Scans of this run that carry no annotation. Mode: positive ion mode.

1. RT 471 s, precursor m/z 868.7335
productMz <- c(59.0634, 264.2687, 612.6074, 614.6256, 630.6193, 648.6264, 792.6717, 810.6805, 865.9644, 868.7336)
y <- c(363, 392, 423, 56, 1590, 259, 3747, 1116, 104, 9999)

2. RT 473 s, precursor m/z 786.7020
productMz <- c(264.2685, 265.2725, 266.2757, 587.5942, 588.5994, 604.6006, 605.6052, 606.6088, 624.6188, 768.6620)
y <- c(1163, 1254, 384, 352, 982, 468, 1149, 3276, 474, 9999)

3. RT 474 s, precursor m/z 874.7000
productMz <- c(184.0733, 352.2838, 689.6432, 816.6512)
y <- c(367, 122, 9999, 3589)

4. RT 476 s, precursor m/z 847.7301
productMz <- c(184.0735, 649.6262, 661.6088, 662.6154, 667.6360, 668.6499, 685.6485, 789.6130, 789.6803, 830.6952)
y <- c(1003, 121, 953, 9999, 181, 533, 135, 1243, 5229, 615)

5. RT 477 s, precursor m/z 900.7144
productMz <- c(184.0731, 715.6588, 842.6631, 900.7075)
y <- c(829, 1584, 9999, 4626)

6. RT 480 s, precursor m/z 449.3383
productMz <- c(59.0631, 140.1387, 368.3322, 414.3434, 449.3407)
y <- c(5434, 57, 644, 195, 9999)

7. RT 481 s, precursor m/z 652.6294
productMz <- c(252.2676, 264.2683, 285.2983, 355.2814, 381.2944, 547.4728, 604.5971, 616.6017, 633.6476, 634.6273)
y <- c(305, 1379, 229, 288, 297, 436, 557, 1635, 230, 9999)

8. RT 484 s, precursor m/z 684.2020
productMz <- c(207.0343, 221.0837, 266.9995, 281.0512, 341.0172, 355.0699, 400.9848, 429.0900, 667.4707, 684.2017)
y <- c(198, 436, 238, 270, 1830, 991, 278, 2541, 234, 9999)

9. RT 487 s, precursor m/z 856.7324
productMz <- c(59.0639, 184.0739, 264.2682, 600.6072, 618.6190, 636.6275, 780.6717, 798.6852, 838.7076, 856.7261)
y <- c(222, 615, 303, 266, 1100, 141, 2489, 763, 123, 9999)

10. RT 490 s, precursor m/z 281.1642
productMz <- c(121.0316, 122.0357, 123.0361, 149.0238, 150.0269, 151.0287, 205.0876, 206.0870, 207.0915, 281.1676)
y <- c(170, 241, 261, 5151, 7294, 9999, 350, 846, 1688, 1931)

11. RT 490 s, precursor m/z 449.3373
productMz <- c(59.0640, 424.4763, 428.3481, 449.3374)
y <- c(4641, 867, 580, 9999)

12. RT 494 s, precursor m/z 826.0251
productMz <- c(262.2533, 263.2562, 264.2715, 627.6210, 630.6169, 644.6248, 645.6342, 663.6663, 766.5975, 807.6876)
y <- c(1031, 484, 353, 1047, 434, 634, 3503, 404, 475, 9999)

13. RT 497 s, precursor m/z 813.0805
productMz <- c(252.2687, 264.2690, 282.2798, 614.6234, 616.6342, 632.6334, 633.6367, 650.6439, 794.6860, 795.6891)
y <- c(360, 3693, 478, 2013, 420, 6015, 881, 958, 9999, 2081)

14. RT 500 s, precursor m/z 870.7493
productMz <- c(59.0636, 184.0733, 264.2684, 614.6227, 632.6332, 650.6414, 794.6854, 812.6973, 867.9302)
y <- c(950, 6203, 1111, 1108, 4464, 778, 9999, 2988, 862)

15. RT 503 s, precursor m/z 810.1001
productMz <- c(264.2690, 392.2897, 419.3527, 618.6115, 630.6196, 632.6381, 648.6231, 669.6206, 792.6604, 792.6945)
y <- c(3125, 2771, 7446, 1285, 9999, 1885, 2199, 3266, 1725, 2661)

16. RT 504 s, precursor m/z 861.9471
productMz <- c(354.4095, 508.5433, 646.6407, 662.6146, 664.6501, 676.6354, 803.6478, 826.7029, 844.7199, 861.9410)
y <- c(9999, 312, 215, 257, 245, 1350, 145, 1127, 901, 3667)

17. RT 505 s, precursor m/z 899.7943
productMz <- c(184.0714, 508.5499, 509.5512, 632.6339, 714.6511, 780.6231, 794.6802, 812.6921, 839.6996, 841.7238)
y <- c(1386, 2270, 1796, 2151, 2696, 1847, 8510, 3922, 9999, 1423)

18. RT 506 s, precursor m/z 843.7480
productMz <- c(184.0740, 264.2695, 265.2728, 633.6346, 644.6350, 645.6371, 662.6434, 663.6482, 681.6565, 825.7012)
y <- c(1133, 744, 453, 557, 549, 3139, 597, 3659, 454, 9999)

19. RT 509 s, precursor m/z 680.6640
productMz <- c(383.3172, 407.3165, 439.2017, 495.2634, 551.3270, 575.4990, 607.3882, 662.6485, 663.4524, 680.6633)
y <- c(665, 913, 476, 2042, 2300, 1181, 3388, 300, 9999, 1503)

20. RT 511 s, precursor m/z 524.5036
productMz <- c(296.3260, 352.3545, 354.4135, 366.3700, 394.3639, 412.3762, 478.5326, 506.5263, 522.9395, 524.5013)
y <- c(208, 224, 205, 612, 513, 1673, 2647, 307, 221, 9999)

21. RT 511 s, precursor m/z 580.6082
productMz <- c(59.0633, 268.2973, 301.1425, 302.1455, 312.3261, 522.5605, 548.5817, 562.5908, 563.5737, 580.6077)
y <- c(466, 430, 1439, 1312, 365, 4218, 503, 618, 555, 9999)

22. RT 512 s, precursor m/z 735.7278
productMz <- c(88.1130, 184.0742, 185.0763, 282.2765, 339.2880, 648.6358, 653.5399, 677.6900, 717.7062, 718.5399)
y <- c(2599, 9999, 2293, 6576, 8662, 2133, 3364, 1981, 1632, 7796)

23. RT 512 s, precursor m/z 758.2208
productMz <- c(147.0663, 207.0320, 221.0835, 281.0511, 341.0171, 355.0699, 415.0362, 429.0890, 503.1044, 758.2209)
y <- c(181, 158, 339, 1780, 749, 602, 559, 852, 1354, 9999)

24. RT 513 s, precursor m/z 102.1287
productMz <- c(57.0736, 58.0676, 60.0476, 60.0834, 61.0692, 72.0831, 74.0974, 84.0827, 102.1286)
y <- c(94, 388, 6000, 2710, 91, 101, 263, 95, 9999)

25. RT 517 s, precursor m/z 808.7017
productMz <- c(164.0083, 264.2687, 497.2998, 628.6367, 630.6554, 645.6127, 646.6450, 667.5962, 765.5735, 808.6918)
y <- c(223, 1320, 168, 879, 134, 234, 434, 289, 2744, 9999)

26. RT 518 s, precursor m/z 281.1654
productMz <- c(121.0268, 122.0305, 123.0322, 149.0231, 150.0261, 151.0284, 205.0861, 206.0883, 207.0920, 281.1680)
y <- c(494, 354, 258, 5878, 7963, 9999, 370, 718, 1528, 1772)

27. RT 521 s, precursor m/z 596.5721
productMz <- c(59.0633, 207.1004, 426.3945, 509.5528, 537.5921, 538.5189, 538.5860, 578.5903, 579.6042, 580.6380)
y <- c(524, 349, 1921, 927, 479, 9999, 1195, 420, 346, 801)

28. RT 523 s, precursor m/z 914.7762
productMz <- c(524.5750, 773.6845, 813.6506, 827.5559, 838.7195, 854.5835, 856.7014, 856.7397, 880.7018, 914.7797)
y <- c(258, 331, 327, 293, 539, 500, 1076, 369, 466, 9999)

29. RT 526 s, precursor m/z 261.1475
productMz <- c(98.9770, 99.9753, 140.0021, 141.0043, 159.0313, 160.0052, 200.0502, 201.0314, 201.0708, 243.1714)
y <- c(9999, 2849, 1686, 2537, 2696, 4055, 3526, 1515, 1515, 2222)

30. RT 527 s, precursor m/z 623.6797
productMz <- c(88.1131, 284.2946, 536.5759, 623.6797)
y <- c(1341, 137, 9999, 2895)

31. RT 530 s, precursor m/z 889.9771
productMz <- c(353.2863, 354.4085, 536.5769, 689.6345, 690.6486, 704.6627, 831.6669, 872.7059, 889.9713)
y <- c(101, 9999, 389, 361, 892, 354, 691, 580, 4030)

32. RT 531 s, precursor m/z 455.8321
productMz <- c(86.0978, 321.2108, 322.2097, 339.2157, 354.4061, 407.3199, 407.3432, 407.3613, 435.3079, 455.8329)
y <- c(177, 9999, 146, 150, 432, 920, 205, 123, 170, 4284)

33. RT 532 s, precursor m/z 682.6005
productMz <- c(383.3158, 409.3330, 496.2649, 497.2744, 553.3317, 577.5223, 609.3952, 664.6627, 665.4583, 682.5928)
y <- c(2445, 3359, 322, 392, 638, 2741, 1130, 1268, 4094, 9999)

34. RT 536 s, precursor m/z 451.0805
productMz <- c(59.0637, 60.0653, 102.1290, 181.0468)
y <- c(9999, 6742, 5169, 5507)

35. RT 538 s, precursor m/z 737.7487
productMz <- c(88.1145, 579.5307, 632.6268, 650.6419, 650.6756, 679.6935, 702.5718, 702.5960, 720.5192, 737.7465)
y <- c(1292, 1417, 1417, 3673, 1029, 676, 1900, 704, 3366, 9999)

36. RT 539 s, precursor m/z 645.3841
productMz <- c(298.3006, 311.3419, 348.3311, 452.5158, 558.5432, 627.5751, 627.6074, 627.6376, 627.6960, 645.3906)
y <- c(4497, 5515, 6803, 6648, 4925, 6088, 9999, 4349, 3915, 6618)

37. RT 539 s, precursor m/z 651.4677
productMz <- c(102.1284, 264.2698, 265.2730, 550.5928, 564.6019, 578.6194, 593.6353, 615.6158, 633.6344, 651.4719)
y <- c(225, 450, 346, 1384, 876, 97, 165, 129, 2558, 9999)

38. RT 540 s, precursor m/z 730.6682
productMz <- c(339.2876, 340.3912, 392.2921, 452.5193, 462.2977, 589.5500, 712.6090, 730.6691)
y <- c(2639, 120, 1236, 9999, 154, 683, 102, 479)

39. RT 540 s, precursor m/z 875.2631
productMz <- c(125.0006, 184.0732, 185.0762, 186.0775, 689.6410, 690.6465, 875.2665)
y <- c(333, 9107, 2650, 1216, 3530, 9999, 951)

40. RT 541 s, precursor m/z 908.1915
productMz <- c(184.0717, 711.6162, 737.6362, 835.6191, 836.6257, 849.6326, 894.6956, 895.6951, 905.8087, 908.1961)
y <- c(869, 706, 958, 1423, 1128, 974, 9999, 7600, 1006, 4717)

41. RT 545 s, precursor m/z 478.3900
productMz <- c(88.1132, 478.3864)
y <- c(9999, 8472)

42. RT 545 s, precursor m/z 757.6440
productMz <- c(59.0625, 367.2567, 478.5280, 479.5343, 574.4816, 601.5075, 603.5412, 699.6152, 739.6146, 757.6473)
y <- c(476, 173, 991, 1116, 135, 194, 139, 328, 322, 9999)

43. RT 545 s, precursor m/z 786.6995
productMz <- c(88.1128, 184.0721, 392.2897, 395.3507, 508.5795, 601.5066, 624.6335, 645.6215, 768.6570, 784.1149)
y <- c(1487, 9999, 1053, 2788, 5798, 718, 1044, 1640, 1316, 1488)

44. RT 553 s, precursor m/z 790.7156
productMz <- c(184.0725, 185.0762, 352.2843, 605.5472, 675.6345, 686.6254, 749.5383, 790.7045)
y <- c(532, 139, 101, 9999, 178, 106, 123, 5219)

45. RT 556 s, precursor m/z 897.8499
productMz <- c(184.0729, 207.9983, 690.6453, 712.6177, 714.6419, 792.7324, 810.6140, 838.6312, 894.7969, 897.8433)
y <- c(268, 473, 388, 327, 369, 6620, 181, 943, 278, 9999)

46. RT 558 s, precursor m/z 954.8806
productMz <- c(184.0733, 279.1594, 564.6063, 640.6464, 641.6308, 676.6874, 894.6920, 896.7004, 896.7278, 954.8744)
y <- c(237, 167, 9999, 187, 534, 166, 907, 528, 309, 1510)

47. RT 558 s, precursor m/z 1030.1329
productMz <- c(466.5350, 480.5128, 481.5097, 482.5229, 508.5381, 680.6244, 898.7290, 900.7315, 1012.8876, 1030.1241)
y <- c(9999, 876, 612, 289, 314, 189, 241, 338, 324, 2888)

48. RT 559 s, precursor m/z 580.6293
productMz <- c(59.0629, 301.1398, 302.1436, 312.3625, 534.6021, 562.6290, 578.7807, 580.6359)
y <- c(165, 1412, 1361, 67, 70, 395, 111, 9999)

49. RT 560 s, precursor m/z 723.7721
productMz <- c(88.1134, 339.2890, 340.2914, 423.3813, 424.3875, 551.3279, 607.3913, 663.4517, 688.6313, 706.6478)
y <- c(913, 1758, 1749, 1525, 2448, 908, 1100, 5164, 9999, 1006)

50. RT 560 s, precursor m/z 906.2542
productMz <- c(207.0337, 221.0854, 281.0523, 295.1025, 341.0172, 355.0706, 429.0894, 503.1048, 651.1459, 906.2592)
y <- c(82, 276, 373, 94, 450, 1047, 1651, 180, 97, 9999)

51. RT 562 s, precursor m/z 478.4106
productMz <- c(88.1134, 284.3333)
y <- c(9999, 347)

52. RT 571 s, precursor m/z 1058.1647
productMz <- c(480.5497, 481.5510, 482.5441, 482.5640, 578.5963, 1016.8308, 1016.8751, 1040.8813, 1058.1584)
y <- c(9999, 1005, 172, 241, 165, 156, 232, 292, 2472)

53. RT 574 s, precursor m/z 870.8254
productMz <- c(184.0731, 480.5503, 592.6388, 685.6118, 870.8246)
y <- c(202, 9999, 1174, 129, 687)

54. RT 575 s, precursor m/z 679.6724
productMz <- c(88.1134, 592.6376)
y <- c(1207, 9999)

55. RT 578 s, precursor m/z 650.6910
productMz <- c(59.0632, 284.2947, 592.6390, 648.6100, 650.6915)
y <- c(1432, 135, 9999, 111, 9857)

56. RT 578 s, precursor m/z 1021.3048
productMz <- c(264.2673, 576.5743, 593.6430, 594.5717, 602.5861, 603.5914, 620.6005, 1002.8598, 1003.8748, 1021.3011)
y <- c(1564, 1042, 746, 804, 2027, 781, 1144, 6864, 9992, 9999)

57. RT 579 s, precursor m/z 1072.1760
productMz <- c(480.5495, 494.5588, 495.5663, 1053.8861, 1054.9062, 1072.1824)
y <- c(9999, 102, 102, 139, 185, 3161)

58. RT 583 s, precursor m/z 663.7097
productMz <- c(88.1133, 383.1367, 439.2029, 495.2658, 548.6119, 551.3284, 576.6063, 605.6409, 607.3861, 663.7078)
y <- c(259, 285, 952, 3095, 150, 2970, 4422, 397, 4153, 9999)

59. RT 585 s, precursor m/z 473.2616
productMz <- c(59.0632, 59.0702, 249.0696, 361.1746, 413.2559, 413.2737, 417.2537, 473.2617)
y <- c(1071, 157, 484, 1164, 415, 1246, 1565, 9999)

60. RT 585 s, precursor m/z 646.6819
productMz <- c(250.2531, 252.2637, 262.2493, 264.2722, 282.2754, 368.4167, 616.5988, 628.6047, 628.6707, 646.6817)
y <- c(236, 249, 612, 1645, 343, 257, 613, 1692, 280, 9999)

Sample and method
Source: Mus musculus
Study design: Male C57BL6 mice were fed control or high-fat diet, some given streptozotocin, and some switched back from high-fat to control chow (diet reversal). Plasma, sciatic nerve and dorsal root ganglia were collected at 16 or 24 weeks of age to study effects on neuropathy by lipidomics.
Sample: treatment: high-fat diet, diet reversed to control; time: 24 weeks of age; material: sciatic nerve; strain: C57BL/6
Project: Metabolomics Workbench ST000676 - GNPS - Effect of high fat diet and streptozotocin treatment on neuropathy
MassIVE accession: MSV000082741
